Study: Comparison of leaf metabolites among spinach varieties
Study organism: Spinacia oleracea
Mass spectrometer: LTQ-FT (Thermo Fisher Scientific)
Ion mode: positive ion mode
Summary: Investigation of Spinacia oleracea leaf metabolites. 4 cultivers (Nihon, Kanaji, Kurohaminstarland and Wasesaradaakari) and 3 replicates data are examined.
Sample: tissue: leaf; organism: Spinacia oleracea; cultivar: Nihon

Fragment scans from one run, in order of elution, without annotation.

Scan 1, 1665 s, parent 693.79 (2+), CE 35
767.56|16%, 737.12|34%, 680.85|17%, 676.23|18%, 675.10|100%, 661.08|23%, 657.30|16%, 643.17|18%, 639.30|17%, 347.10|20%

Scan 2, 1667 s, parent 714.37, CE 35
699.90|25%, 698.19|12%, 697.15|100%, 643.57|23%, 560.85|24%, 360.16|14%

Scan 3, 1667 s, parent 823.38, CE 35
805.05|100%, 793.77|61%, 787.51|22%, 776.78|41%, 747.10|24%, 729.14|32%, 691.28|21%, 660.90|20%, 553.63|27%, 486.26|20%

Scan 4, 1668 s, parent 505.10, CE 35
329.11|100%

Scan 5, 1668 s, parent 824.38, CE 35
802.27|28%, 797.23|28%, 795.15|24%, 792.45|16%, 790.35|44%, 780.20|16%, 778.08|36%, 776.94|100%, 730.06|16%, 548.74|18%

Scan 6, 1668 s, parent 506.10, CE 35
330.12|100%, 329.17|54%

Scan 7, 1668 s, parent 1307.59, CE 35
1275.96|41%, 998.15|100%, 813.25|97%, 761.15|85%

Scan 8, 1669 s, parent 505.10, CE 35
329.09|100%

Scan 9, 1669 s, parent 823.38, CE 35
805.12|60%, 777.33|54%, 776.47|34%, 762.67|35%, 747.15|100%, 745.62|49%, 660.55|31%, 629.09|32%, 469.31|41%, 451.21|31%

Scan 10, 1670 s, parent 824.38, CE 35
805.71|40%, 792.33|38%, 790.47|100%, 783.19|49%, 777.89|50%, 743.93|78%, 701.07|94%, 637.38|41%, 634.63|51%, 614.11|38%

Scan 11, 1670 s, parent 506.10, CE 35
330.14|100%, 329.16|55%

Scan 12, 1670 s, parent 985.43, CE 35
967.46|47%, 941.86|49%, 929.64|87%, 883.10|35%, 878.62|37%, 869.04|100%, 827.31|38%, 594.96|29%, 546.28|39%, 508.34|46%

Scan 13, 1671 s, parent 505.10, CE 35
329.07|100%

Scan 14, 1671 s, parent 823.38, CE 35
805.31|100%, 794.41|57%, 791.13|34%, 777.09|57%, 747.18|89%, 728.44|51%, 703.16|50%, 660.28|32%, 486.98|47%, 451.24|54%

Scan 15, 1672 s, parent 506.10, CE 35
330.10|100%, 329.13|43%

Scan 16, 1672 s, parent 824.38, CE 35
812.08|100%, 810.35|31%, 805.43|30%, 802.87|91%, 792.44|33%, 771.01|62%, 684.51|31%, 662.15|54%, 658.13|31%, 553.48|40%

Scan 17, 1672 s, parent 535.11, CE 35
359.07|100%

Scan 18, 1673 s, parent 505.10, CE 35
329.09|100%

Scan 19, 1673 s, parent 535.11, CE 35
359.06|100%

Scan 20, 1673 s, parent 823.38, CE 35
814.67|45%, 804.96|93%, 793.68|88%, 776.71|43%, 747.39|100%, 728.96|51%, 703.20|50%, 700.94|50%, 639.41|71%, 486.98|46%

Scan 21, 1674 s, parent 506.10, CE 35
330.06|100%, 329.07|50%

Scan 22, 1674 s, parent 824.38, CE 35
779.99|32%, 778.32|34%, 774.99|68%, 769.90|45%, 762.34|70%, 760.82|100%, 564.03|27%, 486.47|27%, 470.18|34%, 255.19|28%

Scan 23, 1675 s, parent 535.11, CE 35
359.09|100%

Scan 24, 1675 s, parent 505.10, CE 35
329.10|100%

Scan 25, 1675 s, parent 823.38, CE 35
811.38|100%, 805.34|53%, 793.57|67%, 790.59|29%, 777.24|26%, 747.12|16%, 665.37|36%, 661.26|26%, 553.44|26%, 423.50|17%

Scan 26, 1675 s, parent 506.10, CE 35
330.09|100%, 329.08|40%

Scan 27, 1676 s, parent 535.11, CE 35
359.04|100%

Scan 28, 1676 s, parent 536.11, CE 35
360.10|100%, 359.13|55%

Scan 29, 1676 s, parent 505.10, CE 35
329.13|100%

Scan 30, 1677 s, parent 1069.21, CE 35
1041.55|6%, 1032.16|13%, 1027.33|42%, 1024.15|100%, 979.52|17%, 977.66|32%, 932.80|14%, 893.30|39%, 775.20|27%, 532.24|9%

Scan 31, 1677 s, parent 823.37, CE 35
804.40|30%, 791.46|25%, 747.01|39%, 685.36|26%, 680.21|34%, 660.77|49%, 646.85|100%, 583.39|73%, 425.17|47%, 413.34|31%

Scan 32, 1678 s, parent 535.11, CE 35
359.09|100%

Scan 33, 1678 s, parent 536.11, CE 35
360.11|100%, 359.16|76%

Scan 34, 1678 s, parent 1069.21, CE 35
1051.05|23%, 1012.44|100%, 894.25|36%, 866.19|9%, 430.91|13%

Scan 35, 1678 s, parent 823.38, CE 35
788.09|70%, 787.22|41%, 758.98|39%, 747.41|40%, 703.99|50%, 703.27|55%, 661.33|70%, 636.45|32%, 556.04|100%, 407.42|30%

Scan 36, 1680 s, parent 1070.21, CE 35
1055.78|95%, 998.57|28%, 997.24|18%, 987.06|29%, 961.63|21%, 886.99|95%, 864.86|100%, 647.60|19%, 406.06|15%

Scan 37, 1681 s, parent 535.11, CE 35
359.10|100%

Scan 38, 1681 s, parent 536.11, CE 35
360.12|100%, 359.10|65%

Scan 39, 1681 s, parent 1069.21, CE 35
1052.41|100%, 1024.82|22%, 907.20|36%, 824.42|30%

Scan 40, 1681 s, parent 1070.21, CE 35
1029.09|10%, 949.71|100%, 914.29|15%, 912.49|8%, 896.57|25%, 783.27|25%, 688.24|5%, 527.53|23%, 467.23|14%

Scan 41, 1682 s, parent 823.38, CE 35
805.25|26%, 793.49|100%, 787.00|33%, 776.57|33%, 685.52|19%, 661.27|63%, 628.45|23%, 583.53|32%, 554.71|23%, 553.41|48%

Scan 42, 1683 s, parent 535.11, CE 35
359.08|100%

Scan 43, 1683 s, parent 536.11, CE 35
360.07|59%, 359.07|100%

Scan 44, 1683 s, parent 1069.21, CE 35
1009.61|10%, 877.51|100%, 419.25|3%

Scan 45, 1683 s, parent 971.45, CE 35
953.16|80%, 947.58|52%, 944.22|58%, 942.58|63%, 935.77|49%, 919.29|100%, 910.73|55%, 909.89|46%, 884.87|82%, 861.88|49%

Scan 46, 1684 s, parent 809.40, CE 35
796.07|55%, 795.16|46%, 791.24|89%, 781.40|93%, 780.51|100%, 742.91|39%, 697.30|53%, 680.37|50%, 437.12|34%, 379.10|39%

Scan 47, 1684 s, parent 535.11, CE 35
359.10|100%

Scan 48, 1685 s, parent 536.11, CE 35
360.14|90%, 359.14|100%

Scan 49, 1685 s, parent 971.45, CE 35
949.50|84%, 947.88|48%, 936.71|99%, 934.97|48%, 933.22|46%, 908.62|55%, 891.85|75%, 884.82|100%, 819.90|71%, 791.30|99%

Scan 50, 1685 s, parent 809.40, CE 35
796.76|23%, 793.45|26%, 792.52|24%, 791.55|44%, 788.55|60%, 781.40|31%, 780.41|100%, 770.74|26%, 713.87|19%, 680.27|21%

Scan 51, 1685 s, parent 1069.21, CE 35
1050.76|19%, 1044.69|14%, 1043.97|45%, 1043.05|30%, 1042.42|19%, 1037.12|27%, 1023.73|78%, 919.41|100%, 893.44|19%, 874.61|33%

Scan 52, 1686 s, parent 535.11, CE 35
359.12|100%

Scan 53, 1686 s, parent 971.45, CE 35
955.20|36%, 950.57|61%, 941.25|36%, 936.79|82%, 912.65|50%, 909.64|89%, 907.79|60%, 887.83|66%, 858.77|54%, 794.87|100%

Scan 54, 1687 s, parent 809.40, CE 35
792.20|36%, 791.25|71%, 790.24|38%, 788.56|47%, 781.34|61%, 780.36|100%, 735.56|43%, 697.33|25%, 681.44|46%, 680.31|44%

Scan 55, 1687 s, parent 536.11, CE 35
360.13|100%, 359.09|55%

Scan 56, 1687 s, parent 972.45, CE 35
943.87|100%, 915.57|40%, 909.44|45%, 849.09|24%, 836.21|19%, 801.15|17%, 760.10|45%, 658.44|37%, 584.93|44%, 504.12|20%

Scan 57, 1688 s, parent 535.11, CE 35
359.09|100%

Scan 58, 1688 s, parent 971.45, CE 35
944.14|33%, 932.38|57%, 930.39|62%, 924.24|33%, 910.19|31%, 908.00|100%, 892.30|63%, 866.39|50%, 820.24|37%, 790.84|34%

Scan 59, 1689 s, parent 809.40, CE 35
792.30|79%, 791.34|99%, 781.52|42%, 780.45|100%, 775.54|29%, 697.66|32%, 696.99|17%, 680.23|37%, 679.47|19%, 396.17|19%

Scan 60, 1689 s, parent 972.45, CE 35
954.44|35%, 916.39|100%, 911.80|23%, 893.80|67%, 886.00|44%, 835.43|31%, 795.79|32%, 621.58|35%, 443.06|54%, 375.28|25%

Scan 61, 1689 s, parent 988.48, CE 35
970.48|59%, 961.67|99%, 958.31|37%, 952.37|100%, 948.71|32%, 804.36|41%, 802.49|71%, 764.81|30%, 745.12|34%, 700.84|35%

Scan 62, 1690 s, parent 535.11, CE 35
359.07|100%

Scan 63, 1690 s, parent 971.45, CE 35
950.51|38%, 934.81|41%, 933.22|100%, 932.31|51%, 910.39|32%, 909.51|36%, 907.74|87%, 873.00|42%, 866.91|41%, 847.94|39%

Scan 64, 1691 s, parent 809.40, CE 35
794.39|30%, 792.35|24%, 791.54|37%, 790.41|59%, 783.13|30%, 781.52|58%, 780.44|100%, 777.21|19%, 764.29|19%, 680.53|34%

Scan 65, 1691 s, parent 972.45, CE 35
930.72|9%, 907.73|65%, 827.45|9%, 815.16|100%, 786.15|5%, 782.41|16%, 533.50|10%

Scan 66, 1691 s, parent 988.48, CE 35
952.14|59%, 890.81|25%, 834.83|36%, 833.51|100%, 825.96|44%, 763.08|14%, 758.45|22%, 728.37|12%, 697.32|56%, 577.98|23%

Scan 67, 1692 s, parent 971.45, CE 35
957.09|22%, 954.55|30%, 936.33|22%, 935.15|100%, 933.85|23%, 909.68|25%, 907.96|21%, 902.50|24%, 897.45|22%, 818.73|22%

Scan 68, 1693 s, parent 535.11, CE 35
359.10|100%

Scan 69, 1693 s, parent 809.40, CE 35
792.42|26%, 791.28|61%, 790.20|15%, 781.51|35%, 780.26|100%, 777.20|13%, 760.74|14%, 680.38|27%, 679.13|16%, 677.47|15%

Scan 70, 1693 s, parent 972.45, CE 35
954.44|19%, 934.67|100%, 888.71|20%, 838.56|20%, 712.33|28%, 711.18|20%, 672.99|22%, 665.43|18%, 591.37|34%, 373.29|22%

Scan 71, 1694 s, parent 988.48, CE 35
970.22|39%, 928.35|49%, 744.64|55%, 626.87|14%, 578.27|29%, 535.37|20%, 455.56|20%, 453.42|21%, 409.06|100%, 381.24|17%

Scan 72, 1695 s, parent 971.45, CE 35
952.96|51%, 938.71|38%, 933.73|57%, 926.55|46%, 909.52|71%, 908.14|38%, 901.34|57%, 892.33|100%, 866.78|83%, 823.93|37%

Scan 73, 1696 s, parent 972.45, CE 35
942.60|48%, 934.54|27%, 926.65|27%, 911.70|23%, 901.79|52%, 852.95|47%, 836.96|32%, 816.59|100%, 778.98|46%, 739.65|25%

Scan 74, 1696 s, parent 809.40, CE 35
793.18|13%, 792.36|13%, 791.35|14%, 790.50|11%, 781.35|31%, 780.39|100%, 776.60|14%, 775.37|13%, 681.01|15%, 680.10|18%

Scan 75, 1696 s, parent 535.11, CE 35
359.12|100%

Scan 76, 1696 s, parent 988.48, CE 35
924.73|63%, 852.70|19%, 812.05|16%, 800.52|60%, 798.56|13%, 745.49|14%, 650.81|23%, 437.41|100%, 399.48|17%, 391.40|20%

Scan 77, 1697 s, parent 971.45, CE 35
936.09|74%, 935.03|50%, 920.63|38%, 916.26|38%, 910.04|100%, 907.87|56%, 901.21|59%, 872.32|57%, 838.21|89%, 726.72|40%

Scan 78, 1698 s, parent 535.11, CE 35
359.09|100%

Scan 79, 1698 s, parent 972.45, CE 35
954.66|37%, 944.69|18%, 905.33|69%, 888.80|48%, 863.16|21%, 841.38|61%, 801.12|33%, 791.23|51%, 761.48|100%, 683.97|36%

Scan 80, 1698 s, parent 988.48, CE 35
969.00|100%, 951.93|32%, 945.71|58%, 915.15|18%, 858.54|22%, 795.41|70%, 724.49|23%, 669.20|28%, 503.86|18%, 437.47|18%

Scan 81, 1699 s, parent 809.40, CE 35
793.66|22%, 792.63|30%, 791.15|58%, 790.41|19%, 781.42|18%, 780.36|100%, 764.75|29%, 715.82|13%, 713.40|23%, 680.23|15%

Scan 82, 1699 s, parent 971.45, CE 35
953.61|96%, 949.36|48%, 936.91|100%, 935.35|82%, 931.88|52%, 930.70|91%, 909.91|88%, 836.59|59%, 834.00|45%, 795.42|97%

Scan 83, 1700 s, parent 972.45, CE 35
953.79|15%, 942.62|62%, 938.56|4%, 902.74|100%, 883.91|36%, 648.25|16%, 600.96|6%, 543.04|18%, 486.37|5%, 466.50|26%

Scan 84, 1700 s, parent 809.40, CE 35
792.69|22%, 791.38|32%, 790.47|39%, 780.35|100%, 769.61|28%, 763.22|33%, 710.86|27%, 680.30|44%, 632.24|15%, 583.41|17%

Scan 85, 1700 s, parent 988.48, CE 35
975.14|45%, 972.28|100%, 969.51|74%, 889.34|22%, 850.07|24%, 755.10|26%, 733.01|27%, 632.39|24%, 561.37|57%, 429.23|25%

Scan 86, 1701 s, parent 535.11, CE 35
359.03|100%

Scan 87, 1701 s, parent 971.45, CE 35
955.42|86%, 953.07|65%, 952.12|100%, 949.73|65%, 938.62|73%, 908.23|100%, 884.52|66%, 806.81|83%, 795.15|94%, 791.28|67%

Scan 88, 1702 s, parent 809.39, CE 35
794.99|24%, 791.08|78%, 781.43|20%, 780.44|100%, 774.70|13%, 773.32|11%, 764.29|18%, 681.33|20%, 680.43|18%, 632.21|29%

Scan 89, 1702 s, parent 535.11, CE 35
359.08|100%

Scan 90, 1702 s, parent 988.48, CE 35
949.42|100%, 935.44|31%, 866.22|37%, 816.29|41%, 802.94|33%, 726.73|34%, 725.04|15%, 721.49|11%, 712.36|19%, 664.39|11%

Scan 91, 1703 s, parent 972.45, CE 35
954.47|60%, 920.31|100%, 901.68|72%, 870.23|22%, 791.53|70%, 785.53|41%, 767.29|70%, 714.37|46%, 664.22|36%, 566.61|12%

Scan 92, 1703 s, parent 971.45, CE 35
952.93|100%, 950.77|49%, 938.01|55%, 936.63|75%, 930.41|51%, 915.19|42%, 909.47|79%, 895.11|55%, 827.14|46%, 795.22|42%

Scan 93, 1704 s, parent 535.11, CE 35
359.08|100%

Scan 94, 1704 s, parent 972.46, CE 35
949.92|100%, 887.99|27%, 851.58|19%, 842.34|30%, 838.34|33%, 829.08|22%, 600.42|15%, 551.16|22%, 396.30|24%, 339.10|17%

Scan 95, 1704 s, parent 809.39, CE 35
794.38|17%, 792.50|64%, 791.13|49%, 781.42|48%, 780.43|100%, 721.89|17%, 697.61|16%, 680.23|18%, 633.46|17%, 632.35|45%

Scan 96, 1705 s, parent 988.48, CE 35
953.22|100%, 947.13|92%, 915.46|24%, 852.39|34%, 816.39|52%, 719.01|50%, 715.16|22%, 618.73|24%, 516.22|34%, 453.28|40%

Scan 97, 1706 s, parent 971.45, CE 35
954.08|74%, 953.02|71%, 947.80|71%, 936.63|83%, 909.43|86%, 907.92|100%, 837.90|76%, 794.82|64%, 791.86|59%, 790.96|83%

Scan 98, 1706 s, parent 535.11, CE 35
359.12|100%

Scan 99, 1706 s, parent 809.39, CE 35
794.80|33%, 793.76|25%, 792.44|56%, 791.44|51%, 789.95|38%, 781.38|26%, 780.46|100%, 697.33|39%, 680.37|44%, 632.37|51%

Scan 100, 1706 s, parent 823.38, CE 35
804.77|62%, 801.29|100%, 791.24|59%, 777.13|93%, 759.50|66%, 747.90|64%, 704.98|87%, 647.32|31%, 413.54|50%, 258.72|32%
